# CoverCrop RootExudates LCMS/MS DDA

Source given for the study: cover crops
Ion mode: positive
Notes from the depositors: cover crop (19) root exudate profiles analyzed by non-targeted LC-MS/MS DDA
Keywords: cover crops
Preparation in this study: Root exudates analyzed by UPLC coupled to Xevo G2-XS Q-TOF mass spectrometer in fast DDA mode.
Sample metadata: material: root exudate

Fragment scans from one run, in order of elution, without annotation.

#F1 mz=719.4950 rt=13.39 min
87.0457:534 177.1111:558 301.0695:651 302.0954:651 309.2577:558 340.1203:860 371.2420:558 391.3188:651 405.8110:534 411.2470:558 415.3259:999 425.2414:860 447.2950:581 494.4116:558 505.4359:581 541.4121:953 684.4775:581 707.7993:720

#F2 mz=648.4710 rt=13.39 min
115.0743:324 149.1328:324 173.1305:297 193.1974:310 223.0610:310 253.1460:338 284.0604:256 328.2697:999 333.3135:378 391.2618:324 398.1662:284 415.3961:351 419.3481:351 431.3847:351 608.4399:364 611.4269:553 612.3890:284 631.5071:715

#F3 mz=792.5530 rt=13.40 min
152.1087:509 189.1699:490 251.1521:773 265.2640:452 360.2460:433 373.2088:565 446.3380:414 503.3357:678 639.5577:924 677.4667:773 686.6246:471 747.4067:754 751.5219:471 757.5151:829 758.5014:414 758.5355:999 764.5029:509 772.0164:678

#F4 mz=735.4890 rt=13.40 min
105.0767:50 117.0873:24 117.0921:20 167.1431:28 211.1796:36 266.2068:30 291.2187:24 400.3581:26 425.3955:23 495.4274:55 498.5246:51 547.1687:21 550.1981:24 621.5257:28 654.8066:36 665.5756:21 693.1675:28 735.4871:999

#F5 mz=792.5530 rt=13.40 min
97.0990:447 117.1003:999 132.0775:395 252.1930:368 313.1291:316 346.2803:329 393.2633:381 428.1316:710 447.1370:355 473.2483:329 561.7297:316 635.0930:381 739.6260:302 754.2243:434 757.5161:302 757.5485:302 758.0472:723 771.4995:355

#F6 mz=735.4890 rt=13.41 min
153.1072:32 244.1609:36 252.2022:34 295.2271:46 405.2211:29 407.7455:55 449.3659:27 505.3631:45 520.3619:26 557.0649:26 565.5839:25 567.0191:33 575.6526:54 575.8781:37 576.9323:52 599.5402:30 690.4974:26 735.4965:999

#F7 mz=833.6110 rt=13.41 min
221.0873:59 223.0914:42 248.9905:29 264.8491:48 355.0691:118 355.0786:35 356.0854:31 357.0671:85 410.2401:30 431.0736:33 504.1211:55 564.4271:51 578.1530:30 579.3893:40 731.4861:37 799.6541:35 806.6051:40 833.6008:999

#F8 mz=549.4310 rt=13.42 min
145.0971:512 201.0625:615 207.0757:512 207.1040:948 211.1379:845 211.2396:743 237.1432:512 238.1950:999 277.1422:743 302.9193:717 307.1664:999 318.2442:717 349.0675:640 371.2885:640 412.0932:538 468.3058:615 514.3452:640 531.4030:589

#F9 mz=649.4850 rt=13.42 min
163.1503:545 164.1508:931 207.2547:454 216.1312:545 244.1416:545 252.1808:431 260.2148:591 294.1380:454 300.2221:568 337.2056:545 421.3066:454 515.1454:431 523.3902:568 551.4462:999 565.4501:454 591.4476:522 620.5470:431 632.5050:431

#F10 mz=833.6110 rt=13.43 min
221.1245:240 242.9359:248 281.0533:511 282.0551:398 355.0716:691 356.0676:999 357.0777:218 369.6605:195 411.3796:233 431.2874:233 483.3694:473 504.1082:428 518.4012:210 598.2002:203 618.3862:248 777.2133:195 787.6846:218 791.5234:218

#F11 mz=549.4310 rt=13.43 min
123.0769:628 137.1344:600 177.1706:656 241.0930:656 247.1689:771 249.0553:742 289.2583:571 293.2581:600 311.0955:628 322.2384:685 401.3873:600 457.3694:771 471.2969:799 486.4336:828 488.6603:628 495.4491:999 509.3944:600 540.1787:685

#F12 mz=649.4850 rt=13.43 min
83.0884:54 116.0475:92 131.0863:84 151.1153:60 189.1635:79 218.2000:111 224.1415:54 293.1980:108 321.2372:57 463.3091:92 463.4388:122 539.2479:84 549.4240:62 577.4388:57 608.3959:57 629.7319:84 638.3244:81 649.4929:999

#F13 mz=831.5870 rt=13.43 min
221.0826:107 281.0459:310 281.0631:230 355.0683:397 355.0847:304 356.0611:37 356.0766:199 416.0420:83 429.0912:113 430.1057:47 485.2814:64 494.3175:41 503.1083:122 549.4804:57 559.1542:106 793.5125:39 794.5466:73 831.5830:999

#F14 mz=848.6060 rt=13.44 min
117.0854:458 177.1107:479 193.0809:603 223.1340:416 271.2034:999 309.2398:645 359.2091:520 370.2062:562 388.2497:396 465.2452:416 465.3315:458 513.4244:416 558.3384:396 571.4373:416 643.4198:416 674.5211:479 808.9454:416 841.5746:416

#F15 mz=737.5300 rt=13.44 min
157.1205:193 165.1622:282 255.1969:193 281.2674:233 295.1802:330 325.3058:217 377.3339:233 415.1601:193 481.3156:346 509.3676:402 519.3916:330 535.4709:265 548.8965:185 647.4233:999 655.6014:185 663.9431:193 693.4153:354 737.5378:575

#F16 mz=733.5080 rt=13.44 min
95.0514:596 99.1146:338 157.1023:999 175.1399:918 320.2784:564 327.2588:725 345.2236:355 363.2025:403 450.3245:306 455.3266:951 491.2760:403 511.9606:370 540.1260:644 594.3112:370 692.9628:322 697.4424:322 697.5823:419 705.5017:628

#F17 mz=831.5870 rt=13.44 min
147.0630:74 221.0847:199 251.1254:39 271.1761:47 281.0509:349 341.0283:143 355.0739:707 356.0725:87 411.3436:47 413.2892:98 429.0921:37 429.1087:65 430.0828:53 468.1310:37 503.0978:44 577.1358:59 823.0298:42 831.5903:999

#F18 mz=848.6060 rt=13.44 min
131.0766:369 273.2209:415 292.2185:400 299.7220:430 360.2523:584 371.3169:507 389.2979:569 529.2823:430 549.5064:999 570.4478:477 582.4965:369 613.5006:645 673.5547:507 745.7482:415 760.5754:384 791.5187:430 795.5682:384 831.6575:522

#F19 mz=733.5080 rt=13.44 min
163.1119:362 173.0553:396 206.1299:413 235.1010:999 359.2914:362 395.2435:517 404.3617:517 463.3029:431 513.3887:379 537.4745:362 559.4362:345 590.3687:345 637.1946:448 641.5405:568 677.4002:655 689.3622:431 716.4773:413 719.6937:362

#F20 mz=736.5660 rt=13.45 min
175.1366:753 227.1279:452 260.2590:397 311.3039:343 359.3796:479 405.3170:411 425.3006:356 481.3377:493 538.5107:986 556.5181:972 557.5293:356 621.4456:452 625.2274:356 628.9394:397 659.4677:452 681.3744:411 718.6522:438 736.5728:999

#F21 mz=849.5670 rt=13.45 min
186.1235:35 203.1810:36 257.1346:31 281.2485:39 513.4621:35 517.3162:40 533.3390:44 552.3297:45 563.2495:31 594.3138:29 594.3693:79 644.4135:29 680.4725:52 691.6010:31 778.5658:27 814.5657:40 821.5239:30 849.5671:999

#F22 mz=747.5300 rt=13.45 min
59.0477:453 195.0060:468 337.2668:484 357.0812:343 404.3742:515 417.2468:484 462.3035:375 475.0058:390 546.3298:312 559.3613:999 592.4875:390 598.4813:328 617.1514:640 619.4226:422 666.5084:484 667.6181:328 687.5745:312 697.0525:343

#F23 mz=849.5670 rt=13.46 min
99.0809:56 187.1331:48 252.1972:52 368.7463:54 369.0967:46 402.2466:66 402.3462:60 457.2099:131 487.3042:66 515.4835:46 518.3846:68 543.4906:48 547.4407:66 561.3425:68 566.9621:46 630.4738:72 716.7859:52 849.5638:999

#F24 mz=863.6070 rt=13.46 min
99.0840:44 215.1460:39 221.0621:46 260.2185:38 294.0883:43 537.4872:46 564.3953:41 579.4654:48 600.5179:101 704.5057:41 705.3704:46 765.6823:43 765.7142:51 771.6554:41 800.4929:48 846.5411:44 846.6407:133 863.6144:999

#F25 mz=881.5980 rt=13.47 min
234.1567:33 337.2289:33 497.3784:33 578.4705:36 586.5007:33 628.0803:43 703.5253:47 710.3706:36 747.7858:36 751.4937:42 801.6482:34 835.4866:34 839.9721:36 864.7025:33 873.1826:49 876.6802:45 881.5959:999

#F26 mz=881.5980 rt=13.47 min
117.0929:81 163.1128:127 449.8821:212 491.3578:124 524.2479:93 577.4222:120 639.5131:108 679.4731:162 712.3683:104 733.9620:274 765.6023:116 793.4807:93 801.2859:267 824.6588:189 845.5959:108 863.5556:100 875.6487:81 881.5911:999

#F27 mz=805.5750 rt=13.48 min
224.1660:771 309.7009:618 339.2873:500 381.1988:500 416.0409:571 427.3513:999 463.8456:808 498.1391:975 549.3872:547 583.4791:689 603.4404:808 612.8702:523 682.9397:523 721.0064:714 721.5299:547 747.5339:737 759.5755:571 782.7335:594

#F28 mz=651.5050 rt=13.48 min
114.9722:463 252.1895:388 297.2571:370 313.2722:388 339.2472:500 361.1187:407 389.2930:463 392.2167:444 395.2769:999 401.2368:351 491.4197:666 543.5233:426 570.4964:388 593.4402:351 605.3718:351 606.5442:463 633.5236:444 633.5830:444

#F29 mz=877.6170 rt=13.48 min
117.0594:168 117.0930:129 173.1226:129 174.1240:157 296.1911:129 367.7297:135 488.3222:135 578.5381:174 731.5863:230 758.6086:157 785.6894:208 796.5789:225 799.2097:202 832.6235:146 859.7003:185 860.6797:253 874.5120:135 877.6221:999

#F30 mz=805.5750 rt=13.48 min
124.1115:28 170.1206:17 179.1527:17 197.1643:21 215.1624:17 226.1881:15 277.2251:17 313.2363:19 331.2522:22 355.0802:17 493.4288:18 505.2599:19 529.4737:30 549.3142:24 672.4583:39 676.5655:17 788.6068:17 805.5776:999

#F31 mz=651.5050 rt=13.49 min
107.0914:54 172.1376:85 233.1808:54 243.2163:103 258.2462:54 299.2570:60 307.1672:82 329.2538:54 339.2572:63 370.0250:63 409.2715:142 450.2554:136 499.4329:121 508.4044:60 509.3967:60 623.3369:88 634.5569:97 651.5068:999

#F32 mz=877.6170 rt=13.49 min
101.0637:634 140.1109:536 214.1384:999 241.1705:487 323.2657:512 442.2909:707 447.3102:975 484.3223:512 528.9571:585 592.4958:487 628.4008:512 654.5347:487 701.4089:609 735.4958:585 779.7526:683 796.5685:560 842.6406:536 851.5585:487

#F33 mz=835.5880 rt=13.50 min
117.0870:44 185.0887:44 211.1455:50 223.0693:40 223.0865:48 281.0559:66 283.0553:95 323.0108:40 357.0606:54 429.0949:114 452.3402:39 479.3373:44 549.3746:42 594.3893:48 663.3914:39 665.4526:67 755.6489:64 835.5781:999

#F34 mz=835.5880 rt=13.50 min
96.9279:452 258.1700:528 273.6971:565 275.2016:641 294.6927:585 296.1059:509 356.0681:811 358.0714:999 368.0808:603 445.3921:829 495.4188:565 525.4100:547 559.3471:754 607.4619:585 633.5381:471 755.6475:528 799.5137:697 818.6149:829

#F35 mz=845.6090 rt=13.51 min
321.7300:30 386.2207:28 391.2234:25 393.7674:26 475.3743:33 497.3693:25 545.1835:34 657.4765:33 660.3936:39 680.7383:26 773.6262:28 779.4756:28 782.6027:25 783.6267:30 800.5056:25 800.5452:25 808.5669:25 845.6104:999

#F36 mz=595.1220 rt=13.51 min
89.0623:75 223.0640:148 223.0772:59 224.0500:77 241.2278:145 265.0221:54 277.1735:54 281.0169:59 281.0562:999 282.0435:82 282.0560:92 307.2669:61 339.0457:64 355.0763:336 356.0682:54 504.1023:52 559.4877:54 577.3971:57

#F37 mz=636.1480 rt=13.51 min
147.0676:52 221.0835:180 267.0045:223 281.0434:110 309.2214:68 313.2729:52 341.3079:71 353.2337:55 355.0691:999 355.0803:425 356.0639:118 356.0858:60 490.0648:97 537.4227:58 565.5726:65 595.3903:60 601.5189:65 619.5247:65

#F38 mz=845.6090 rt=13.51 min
294.2401:21 319.2691:22 328.2599:31 362.2762:29 390.2544:54 413.3127:21 493.4090:21 503.4290:23 527.3546:23 528.3801:22 548.3526:24 554.4573:42 559.3277:33 559.4114:22 666.8524:41 765.5472:26 769.6514:25 845.6065:999

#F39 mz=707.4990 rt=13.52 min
79.0554:52 109.1024:46 227.1979:324 265.1346:41 356.7715:41 385.3003:37 389.2678:37 485.3563:43 515.3989:36 543.5272:36 551.3425:109 598.4355:36 637.6459:41 661.3870:45 663.4637:116 671.4619:48 689.5933:36 707.5042:999

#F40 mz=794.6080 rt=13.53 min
81.0688:106 138.0849:116 170.1553:125 191.1814:116 194.1715:275 201.1706:203 253.1903:241 280.2232:203 308.2573:159 325.2020:251 479.4299:111 519.7144:116 562.2720:198 564.4581:246 705.5502:154 749.0153:111 776.6032:265 794.6177:999

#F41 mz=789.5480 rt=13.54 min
175.1345:20 207.1342:12 231.1815:14 273.2660:12 275.2352:33 415.3026:14 435.2330:20 453.1130:13 469.3778:14 509.3788:15 545.4233:17 603.3549:12 646.7130:18 659.5599:25 692.5958:14 698.4473:18 746.3607:14 789.5510:999

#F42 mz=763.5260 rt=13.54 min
205.1240:69 237.1545:62 247.2038:62 265.1480:67 295.1023:57 370.2904:103 371.0918:72 520.2985:72 575.4692:59 594.3650:62 595.4181:62 600.3397:85 601.4337:77 700.6065:62 718.4650:80 745.4979:69 745.6058:103 763.5247:999

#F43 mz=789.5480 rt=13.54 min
117.0956:10 227.1382:13 237.1130:11 241.2027:31 275.1939:11 294.1498:23 339.2910:12 371.1074:19 448.2751:22 483.3788:26 503.4890:19 559.4289:16 591.3594:15 601.5409:19 627.4794:13 753.6638:12 774.4577:10 789.5539:999

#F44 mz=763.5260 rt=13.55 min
123.1176:84 138.0312:78 207.0656:69 215.1505:84 277.0848:132 349.3192:102 355.0693:72 356.0845:78 361.3006:81 437.2162:78 491.0583:78 497.3974:84 537.5023:75 678.5524:181 719.4337:69 729.4930:75 745.5599:66 763.5327:999

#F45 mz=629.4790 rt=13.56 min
89.0574:512 127.1172:615 127.1461:640 143.0522:615 180.1290:769 197.1561:640 199.1534:922 221.1396:615 239.1042:999 291.1882:512 317.1642:640 341.2994:512 365.3556:512 372.3621:717 385.2320:512 431.1009:922 500.0931:769 546.6910:666

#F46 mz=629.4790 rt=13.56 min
89.0642:388 133.0867:462 157.0894:555 163.1560:610 185.0721:462 207.1020:647 213.1131:462 257.0978:388 330.3171:444 331.2279:666 469.3358:370 469.3621:999 469.4047:426 471.3536:610 531.4125:758 576.4733:444 595.4824:462 611.4469:370

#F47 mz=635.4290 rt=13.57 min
115.0810:98 139.1118:98 179.1783:126 205.2041:108 221.0850:154 222.1897:117 261.2281:108 263.2425:164 267.0113:103 341.0237:117 341.3181:108 355.0648:618 356.0771:215 521.4041:131 594.3393:253 595.1705:131 608.3803:192 635.4233:999

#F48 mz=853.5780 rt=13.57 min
252.1640:58 281.1086:60 358.2450:62 404.7719:76 509.3944:62 537.3685:51 539.3911:69 548.4738:55 579.4851:55 591.4922:72 592.4909:55 652.5137:76 662.5228:111 665.4317:53 677.4996:60 780.5915:92 800.7109:76 853.5694:999

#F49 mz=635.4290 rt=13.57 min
109.1004:498 171.1255:609 183.1397:425 195.1472:535 242.2071:406 251.2534:480 259.2114:480 321.2787:498 355.0714:406 379.2155:517 405.6857:517 408.0786:793 545.5071:443 568.5032:609 570.1583:498 590.4321:517 617.2643:443 635.4266:999

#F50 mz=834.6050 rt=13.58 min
189.1039:112 260.7799:52 261.1531:68 281.0643:77 282.0510:78 287.1820:79 321.1493:93 355.0836:77 357.0746:101 359.0678:79 493.3567:52 531.7125:89 551.3074:58 581.4004:48 620.5447:60 750.5263:79 781.5667:85 834.6159:999

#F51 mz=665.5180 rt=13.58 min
83.0839:243 103.0391:243 125.0915:448 137.0500:999 209.1601:500 227.2096:615 261.1542:307 297.2046:563 338.8998:256 342.2809:384 349.1566:269 449.2874:256 469.3679:307 492.3643:525 494.3941:346 586.5682:282 603.5504:243 611.5847:615

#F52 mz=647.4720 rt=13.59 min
135.9181:491 157.0837:368 180.1866:351 282.2007:351 284.2628:368 317.3299:999 319.3222:368 350.2510:403 363.1560:421 410.3750:543 509.3499:473 526.9988:333 540.4749:456 545.4571:438 567.4998:666 601.4191:386 603.6128:683 611.4379:333

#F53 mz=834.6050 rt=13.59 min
222.1158:242 235.1757:263 281.0478:200 282.1509:231 295.1057:252 313.2086:337 341.3091:379 355.0759:999 356.0692:294 415.0532:242 447.4367:252 519.3178:210 579.4727:242 593.4796:200 605.5577:242 684.6657:273 745.6494:231 819.6297:210

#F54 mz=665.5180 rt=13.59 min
127.1084:321 133.1065:339 136.0545:856 171.1375:357 227.1930:767 227.2111:357 228.1965:321 228.2052:777 291.2003:321 534.3432:357 535.9467:464 553.3414:392 575.5124:357 606.5048:410 620.5438:999 625.3672:357 637.5367:607 663.3667:589

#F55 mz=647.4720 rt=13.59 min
193.2032:317 265.0765:282 265.0858:211 282.2233:211 283.2749:658 337.2665:211 353.2527:223 363.1539:529 439.3809:470 503.4825:999 533.4031:247 548.4655:446 587.4955:211 591.2838:270 594.5173:223 612.4904:223 629.5948:247

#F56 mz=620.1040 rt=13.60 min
113.0997:999 195.1514:645 207.1415:500 209.1532:395 221.0783:375 248.2520:395 261.2270:500 266.2152:479 296.1500:437 339.2358:395 350.1831:416 389.3713:416 392.2389:395 439.4345:500 477.3550:416 490.3086:708 579.3310:416 579.4466:562

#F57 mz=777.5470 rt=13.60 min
101.0642:30 139.1094:23 179.1443:33 215.1415:55 251.2007:22 297.2603:41 311.2119:23 347.1498:29 373.1013:27 453.1239:60 487.2943:24 491.2270:24 493.2771:25 588.4910:23 625.4042:34 704.5784:23 760.0530:32 777.5523:999

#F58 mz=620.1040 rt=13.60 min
227.0646:500 228.1989:649 231.2068:749 389.4075:474 458.8759:449 471.5168:999 473.3802:474 488.7247:599 525.4901:500 584.5015:549 585.5316:525

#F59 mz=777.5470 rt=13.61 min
56.9652:40 124.0797:40 153.1650:29 170.1669:31 228.8178:81 233.1815:51 269.2543:30 294.9773:28 329.1382:29 388.1941:30 391.3617:56 411.3529:35 479.3486:50 509.3626:34 531.4094:51 549.3942:29 619.3013:31 777.5579:999

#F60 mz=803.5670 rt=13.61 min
175.1323:977 204.1579:555 207.1489:577 213.1060:466 233.1738:888 402.2733:511 409.3055:511 448.3008:644 493.3529:466 497.3492:777 499.1532:600 525.3707:511 547.3189:577 589.9402:577 618.5627:999 660.5341:800 722.5385:488 769.4891:688
